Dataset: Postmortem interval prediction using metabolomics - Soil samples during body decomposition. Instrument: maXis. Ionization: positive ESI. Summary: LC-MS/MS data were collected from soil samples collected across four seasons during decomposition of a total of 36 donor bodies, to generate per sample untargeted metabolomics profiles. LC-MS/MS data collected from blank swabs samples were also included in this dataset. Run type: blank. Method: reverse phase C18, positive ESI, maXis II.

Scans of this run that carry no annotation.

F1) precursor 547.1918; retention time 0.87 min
233.0732|191
337.0294|52
337.1020|999
338.0492|49
338.1025|236
339.1189|32

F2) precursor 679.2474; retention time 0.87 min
337.1027|447
338.1104|60
365.1353|999
366.1384|238
367.1303|34

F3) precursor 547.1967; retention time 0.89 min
233.0414|43
233.0793|160
337.0384|88
337.1025|999
338.0468|32
338.0991|163
339.1073|38

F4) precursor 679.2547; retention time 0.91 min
337.1032|519
338.1091|85
365.1363|999
366.1360|248

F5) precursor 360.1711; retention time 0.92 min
105.0319|155
106.0330|87
149.0583|95
160.9844|73
163.0733|999
164.0752|177
179.0759|61
180.0695|88
321.2200|68
343.1620|108

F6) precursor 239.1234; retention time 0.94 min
93.0758|52
105.0345|122
163.0738|999
164.0486|115
164.0830|86
203.1444|86
221.1437|90
239.1204|91

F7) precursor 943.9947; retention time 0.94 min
91.0156|46
269.1771|43
342.9033|32
398.0200|40
419.0740|48
460.1061|44
516.0088|73
663.3519|48
678.9267|49
943.9921|999

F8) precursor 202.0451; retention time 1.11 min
85.0915|876
97.0798|999
111.1110|701
178.9650|982

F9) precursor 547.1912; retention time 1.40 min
233.0794|114
234.0834|51
337.1051|999
338.1045|179

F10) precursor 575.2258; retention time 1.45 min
233.0532|81
233.0771|73
261.0989|391
337.1054|862
338.0487|64
338.1083|273
365.1364|999
366.0988|119
366.1470|167
367.1477|134

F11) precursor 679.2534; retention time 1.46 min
337.1015|463
338.0650|31
338.0985|118
365.1350|999
366.1389|244
367.1386|48

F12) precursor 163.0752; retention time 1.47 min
105.0320|359
163.0745|999

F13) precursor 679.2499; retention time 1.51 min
337.0030|31
337.1027|593
338.1057|151
365.0538|50
365.1351|999
366.0910|87
366.1332|253

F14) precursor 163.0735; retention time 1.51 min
105.0261|544
105.0379|999

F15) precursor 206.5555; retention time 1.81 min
105.0345|999
165.0789|191
195.0559|216
196.9929|88
197.0141|113
203.0013|34

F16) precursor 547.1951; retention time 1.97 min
233.0754|160
337.1022|999
338.1057|355

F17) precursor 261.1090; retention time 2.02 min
153.0934|27
261.1098|999

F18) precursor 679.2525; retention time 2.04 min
337.1036|455
338.1047|141
365.1366|999
366.1422|210
367.1445|37

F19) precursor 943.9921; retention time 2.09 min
249.9241|70
443.0811|64
498.4629|106
565.9617|78
627.0500|67
739.3672|65
881.9854|66
902.0193|90
902.9381|61
943.9984|999

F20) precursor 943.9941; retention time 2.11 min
226.0637|776
413.8955|623
424.4769|646
453.9536|858
560.0352|517
663.3786|447
695.3469|576
789.9778|999
902.0165|599
908.4590|705

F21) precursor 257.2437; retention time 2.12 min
107.0717|171
119.0800|48
163.0753|999
239.1199|289
240.1391|101
241.1477|219
247.0752|232
249.0460|250

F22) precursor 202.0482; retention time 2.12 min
161.9595|999
165.0852|716
179.0017|797
199.0364|378
200.1739|581

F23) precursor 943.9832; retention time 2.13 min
254.0275|778
338.1094|559
357.2138|643
407.0622|643
419.9445|897
437.0229|745
580.2504|745
664.3823|575
909.3874|999
940.9402|762

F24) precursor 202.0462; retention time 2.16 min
91.0595|981
118.9148|592
185.0405|999

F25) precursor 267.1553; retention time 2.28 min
127.0753|168
153.0938|113
197.2351|205
198.8642|186
215.0165|223
247.2191|125
249.1566|159
263.0515|107
265.2528|232
267.1574|999

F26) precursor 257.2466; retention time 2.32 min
101.0606|264
103.0584|259
105.0249|471
127.0780|292
163.0738|744
233.0470|264
235.0968|207
240.1958|231
255.2271|174
257.2444|999

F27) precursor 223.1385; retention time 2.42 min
178.1193|297
195.1218|108
216.9394|360
223.1361|999

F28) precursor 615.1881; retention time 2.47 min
239.0054|88
262.0242|112
301.0683|71
301.1069|80
321.2105|94
333.2333|73
337.1039|999
338.0110|83
338.1051|171
338.9721|101

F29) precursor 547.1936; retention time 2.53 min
233.0743|134
337.0397|56
337.1021|999
338.1080|240
339.1203|50

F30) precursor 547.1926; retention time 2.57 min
233.0761|133
337.1036|999
338.1057|197
339.1141|38

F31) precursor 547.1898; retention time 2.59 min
233.0791|220
337.0165|33
337.1003|999
338.0240|32
338.0991|194

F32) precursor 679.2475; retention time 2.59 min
337.1025|477
338.1043|122
365.1359|999
366.1389|227
367.1445|36

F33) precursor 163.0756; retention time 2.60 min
105.0328|689
106.0367|283
163.0791|999

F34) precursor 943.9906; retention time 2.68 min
424.4658|126
424.4895|103
446.0836|128
474.0869|117
633.3089|94
647.7178|101
659.2567|101
664.3737|113
733.8768|100
943.9939|999

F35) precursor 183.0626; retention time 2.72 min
108.9584|308
109.0894|280
123.0344|377
131.9793|131
139.0796|291
141.9585|559
159.9709|999
161.9826|342
177.9796|394

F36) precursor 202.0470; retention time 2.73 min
106.0315|116
179.0029|169
202.0466|999

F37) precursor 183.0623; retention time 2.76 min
105.0294|53
107.8988|73
113.9691|71
141.9547|38
155.1093|36
159.9668|215
160.0836|57
177.9826|44
178.9978|38
183.0609|999

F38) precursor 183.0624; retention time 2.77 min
97.9619|109
100.9526|157
120.9801|133
131.9764|96
156.1196|161
159.9731|450
161.9460|107
177.9749|100
178.9865|87
183.0624|999

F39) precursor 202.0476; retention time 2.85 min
85.0977|105
95.0751|113
97.1031|166
109.1008|94
171.0368|66
183.1403|85
184.1006|78
202.0492|999

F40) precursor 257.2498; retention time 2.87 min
93.0767|171
123.0570|163
149.1113|234
153.1313|251
154.1806|226
163.0757|999
164.0798|226
230.0376|276
233.0388|205
236.1063|222

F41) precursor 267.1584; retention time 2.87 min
95.0856|591
233.0654|633
243.0040|440
244.0485|183
250.1231|311
263.0615|655
265.2585|999

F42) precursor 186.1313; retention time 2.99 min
122.0615|999
145.0166|768
167.9669|906
168.0727|906
168.0925|599
169.0813|630
170.0609|661
175.9891|569
181.1286|415
181.9470|492

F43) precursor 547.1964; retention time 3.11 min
233.0786|119
337.1034|999
338.1015|179
339.1157|30

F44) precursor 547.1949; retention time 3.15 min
233.0775|135
337.0225|34
337.1050|999
338.1083|213

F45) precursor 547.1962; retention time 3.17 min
233.0748|132
337.0179|33
337.1049|999
338.0594|31
338.1077|187

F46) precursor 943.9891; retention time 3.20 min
195.0638|71
312.3433|70
330.9475|71
338.1087|63
400.1012|77
424.4815|84
480.4798|84
480.9797|108
545.9551|64
943.9832|999

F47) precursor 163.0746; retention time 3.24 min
104.9958|83
105.0346|375
106.0380|79
123.9905|114
139.9925|86
163.0774|999

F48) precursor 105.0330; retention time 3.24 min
83.1883|45
95.0437|111
105.0361|999

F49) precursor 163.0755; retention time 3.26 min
105.0316|424
105.8353|40
163.0728|999

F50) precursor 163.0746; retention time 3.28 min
104.9814|63
105.0111|128
105.0341|554
105.0652|24
163.0778|999

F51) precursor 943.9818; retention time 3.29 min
250.8998|55
337.0852|103
347.9750|109
360.9417|94
387.1149|72
480.5063|70
520.2523|64
629.0956|88
632.2981|63
943.9957|999

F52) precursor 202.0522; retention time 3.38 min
95.0828|440
97.9792|706
123.0872|999
132.1035|893
165.0908|400
176.0941|493
191.0589|679

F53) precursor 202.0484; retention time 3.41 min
116.0313|248
125.0960|175
160.1235|168
165.1222|233
170.0978|299
177.9538|179
202.0477|999

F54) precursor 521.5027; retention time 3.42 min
211.0956|107
337.1001|999
365.1268|194
367.9461|150
395.4356|171
434.9639|113
480.4514|155
498.4984|146
498.5294|109
507.5009|132

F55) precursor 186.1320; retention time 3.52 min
103.0573|188
127.0573|133
127.0860|165
144.1296|155
163.0185|152
163.1127|886
164.1275|110
181.0203|152
181.1301|323
186.1305|999

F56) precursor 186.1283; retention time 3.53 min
95.0099|128
145.1114|181
151.0768|145
163.0477|131
163.1136|772
181.1076|165
181.1237|218
182.0940|148
183.1327|138
186.1322|999

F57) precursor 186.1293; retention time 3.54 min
99.0621|139
105.9320|153
128.0872|196
163.0950|340
163.1224|670
164.1221|136
165.1144|148
181.0335|136
181.1253|309
186.1294|999

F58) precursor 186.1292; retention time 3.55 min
107.0497|192
121.1008|237
163.1113|546
164.1101|203
167.0699|223
167.0942|206
168.1229|288
169.0759|179
181.1232|357
186.1286|999

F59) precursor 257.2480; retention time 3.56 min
89.0564|81
95.0455|130
105.0235|86
107.0828|122
160.9896|163
173.1409|86
185.1530|103
239.1186|96
239.1312|156
257.2443|999

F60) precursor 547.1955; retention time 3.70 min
233.0770|113
337.1038|999
338.1096|204

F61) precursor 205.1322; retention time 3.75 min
149.0224|682
160.9864|999
178.1242|983
181.0060|952
189.0973|587
189.1185|571
197.0124|809

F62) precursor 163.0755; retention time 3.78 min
105.0258|315
163.0740|999

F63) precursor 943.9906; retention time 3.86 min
179.0993|94
338.0849|78
375.1116|81
407.0497|80
465.0517|84
478.1415|55
732.9682|75
789.9490|71
903.0400|55
943.9855|999

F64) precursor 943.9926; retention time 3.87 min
223.9985|780
285.0584|575
327.9806|999
337.2059|657
352.9900|821
365.1496|643
456.1292|629
495.1216|561
525.9417|602
664.3237|547

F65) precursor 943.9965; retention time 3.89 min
167.1158|91
233.0850|82
327.2225|100
337.1041|136
441.2599|86
513.1824|86
677.9736|102
738.9876|91
883.1417|127
944.0086|999

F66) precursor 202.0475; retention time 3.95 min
145.0845|310
177.9726|191
178.9825|129
179.0160|291
183.1253|268
197.0048|113
202.0446|999

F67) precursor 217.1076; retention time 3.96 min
105.0347|999
160.9904|148
173.0378|120
195.0506|189
197.0175|273
204.0379|181
215.0263|462

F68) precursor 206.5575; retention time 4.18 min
105.0329|999
149.0965|180
150.9631|92
178.1190|198
205.0434|118

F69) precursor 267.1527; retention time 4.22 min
161.1696|327
174.0842|258
186.0934|999
216.0336|827
221.9477|310
249.1580|930

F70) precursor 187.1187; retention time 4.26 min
83.0575|71
127.1174|121
145.1157|33
146.9645|59
163.0261|45
163.1235|54
163.9252|71
168.0310|64
170.0790|101
187.1183|999

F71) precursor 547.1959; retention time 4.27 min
233.0800|125
337.0262|52
337.1038|999
338.1108|172
339.1047|49

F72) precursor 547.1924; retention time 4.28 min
233.0761|101
234.0845|38
337.1033|999
338.1086|253
339.1124|35

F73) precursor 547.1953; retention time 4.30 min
233.0783|123
337.0456|80
337.1030|999
338.0361|32
338.1068|196

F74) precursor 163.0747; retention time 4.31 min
105.0106|182
105.0318|358
106.0331|74
163.0776|999

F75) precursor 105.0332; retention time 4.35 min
104.9953|106
105.0337|999
105.0674|118

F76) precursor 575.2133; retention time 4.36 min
135.1041|46
233.0748|51
261.0538|91
261.1068|451
337.1033|939
338.1046|175
339.2222|44
365.0145|59
365.1350|999
366.1348|300

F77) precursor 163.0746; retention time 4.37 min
84.9736|333
95.0488|293
105.0122|224
105.0316|999
106.0412|298
136.9983|204

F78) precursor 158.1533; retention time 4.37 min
99.0816|152
141.0946|122
158.1561|999

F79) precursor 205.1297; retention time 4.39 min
105.0342|999
106.0309|597
178.1173|563
200.9702|517

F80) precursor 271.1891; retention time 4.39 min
105.0355|794
149.0150|999
173.0676|563
196.0306|359
235.0676|538
253.2017|653
261.0820|628

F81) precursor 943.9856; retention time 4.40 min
304.9753|66
337.1093|118
395.4839|82
419.1266|71
491.0928|69
551.2343|98
664.3107|93
886.2873|89
941.8167|64
943.9922|999

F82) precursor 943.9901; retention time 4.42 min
337.0883|121
343.0947|113
408.9808|118
409.0624|92
522.1721|113
569.8057|142
631.2657|138
663.3589|133
786.0916|92
943.9918|999

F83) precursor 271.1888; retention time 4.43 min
124.0883|49
193.0045|54
199.1026|41
211.1618|48
223.0799|67
237.0344|49
255.0500|35
255.1568|44
269.2346|44
271.1851|999

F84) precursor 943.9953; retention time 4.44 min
232.1798|82
296.1861|68
304.9946|68
317.1805|139
350.9572|81
484.9914|87
525.0661|76
763.0027|78
904.3958|74
943.9920|999

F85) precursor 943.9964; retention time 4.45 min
289.1435|92
365.1119|110
373.0812|115
405.1409|87
431.2486|125
600.2328|95
657.9459|115
789.9669|87
822.1979|90
943.9948|999

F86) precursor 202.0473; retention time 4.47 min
124.0833|115
149.0527|169
197.0160|133
202.0479|999

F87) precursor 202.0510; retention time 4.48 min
151.0764|422
157.1208|977
159.0963|910
195.0636|999

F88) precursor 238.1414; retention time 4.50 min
105.0319|445
117.0863|41
123.1142|247
163.0726|999
164.0683|144
177.1070|59
178.1245|108
219.0422|103

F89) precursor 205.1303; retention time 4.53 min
105.0331|742
106.0384|770
122.1075|999

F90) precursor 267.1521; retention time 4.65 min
111.0807|122
112.0684|132
151.1010|115
213.1219|95
220.0543|124
229.0446|132
245.0422|110
261.0663|122
265.2518|205
267.1546|999

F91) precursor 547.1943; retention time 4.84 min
232.0635|30
233.0790|136
337.1030|999
338.1068|232
339.1020|44

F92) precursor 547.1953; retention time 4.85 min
233.0764|157
337.0275|31
337.1034|999
338.1061|205

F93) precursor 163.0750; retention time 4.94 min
105.0334|999
105.8151|76

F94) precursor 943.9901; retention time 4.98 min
251.0502|999
278.8284|633
432.9948|689
451.0526|830
490.9150|647
501.2030|802
549.0627|971
561.1699|718
595.1357|689
615.2710|858

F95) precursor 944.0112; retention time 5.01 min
286.9562|62
344.9602|66
379.2349|102
407.0190|74
610.1046|72
623.3358|100
645.5291|61
794.4623|64
827.1285|48
943.9976|999

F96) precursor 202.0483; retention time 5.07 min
137.1124|282
142.1196|191
179.0005|268
180.0665|302
183.1369|158
184.0856|184
184.1219|47
202.0481|999

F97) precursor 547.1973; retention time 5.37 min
214.9919|39
233.0767|162
337.1032|999
338.1107|206
339.1064|71
365.1323|37

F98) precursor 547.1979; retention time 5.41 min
233.0442|43
233.0744|146
337.1047|999
338.1085|245

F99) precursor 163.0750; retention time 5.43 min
105.0356|338
163.0749|999

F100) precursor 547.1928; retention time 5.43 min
233.0825|128
337.1045|999
338.1035|265

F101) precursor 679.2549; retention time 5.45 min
337.1046|505
338.0744|43
338.1090|136
365.1346|999
366.1390|295
367.1431|44

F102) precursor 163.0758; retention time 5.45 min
105.0370|311
163.0761|999

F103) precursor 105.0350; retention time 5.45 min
104.7185|254
105.0332|999
105.0565|233
105.1587|80
105.2023|55

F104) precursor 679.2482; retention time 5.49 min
337.1031|579
338.1068|123
339.1137|33
365.0394|35
365.1335|999
366.1407|270

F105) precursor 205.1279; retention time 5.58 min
178.1156|999

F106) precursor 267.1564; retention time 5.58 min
168.0699|704
215.0185|999
223.1312|871
248.2467|730
263.0734|807
265.1523|730

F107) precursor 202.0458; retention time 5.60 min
95.0750|457
123.0822|999

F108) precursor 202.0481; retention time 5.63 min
162.0407|614
163.1370|999
171.0981|756

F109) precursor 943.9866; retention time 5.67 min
161.1199|138
259.0802|129
335.1879|114
338.1162|177
458.9230|165
630.0284|171
769.8757|186
827.4803|117
922.2374|141
943.9917|999

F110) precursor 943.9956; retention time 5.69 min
337.0783|67
411.2304|65
592.2681|70
599.2771|89
602.1590|80
611.8845|77
625.9948|90
628.1169|70
671.0333|80
944.0037|999

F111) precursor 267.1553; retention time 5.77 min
137.0543|83
179.0045|101
215.0153|81
227.0313|116
254.2449|45
265.2473|93
267.1554|999

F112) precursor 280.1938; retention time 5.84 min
97.0867|203
109.0964|193
150.9170|117
171.1402|232
191.0915|117
224.1305|599
233.1226|120
233.2228|114
263.2296|114
280.1901|999

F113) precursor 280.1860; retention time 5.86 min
141.1259|628
149.0241|558
181.0891|697
194.0776|999
197.0922|651
224.1133|674
235.1705|511
263.2312|674
265.0211|709
278.1846|465

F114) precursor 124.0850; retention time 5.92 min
79.0456|180
102.9717|96
124.0850|999

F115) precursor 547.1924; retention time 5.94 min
222.9757|32
233.0808|170
337.1048|999
338.0324|30
338.1117|339
339.1144|57
400.9133|31
506.2459|32
544.9990|39

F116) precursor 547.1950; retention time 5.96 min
233.0800|151
234.0750|45
337.0197|40
337.1026|999
337.3685|39
338.0732|50
338.1098|212
339.1047|47

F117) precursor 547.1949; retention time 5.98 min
233.0775|171
234.0825|58
336.9755|32
337.1026|999
338.1046|200
339.0993|71

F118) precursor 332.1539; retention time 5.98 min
149.0605|999
150.0614|266
152.1051|89
153.0777|177
215.0077|116
215.1415|159
239.2269|104
242.0644|125
313.2195|119
330.3232|174
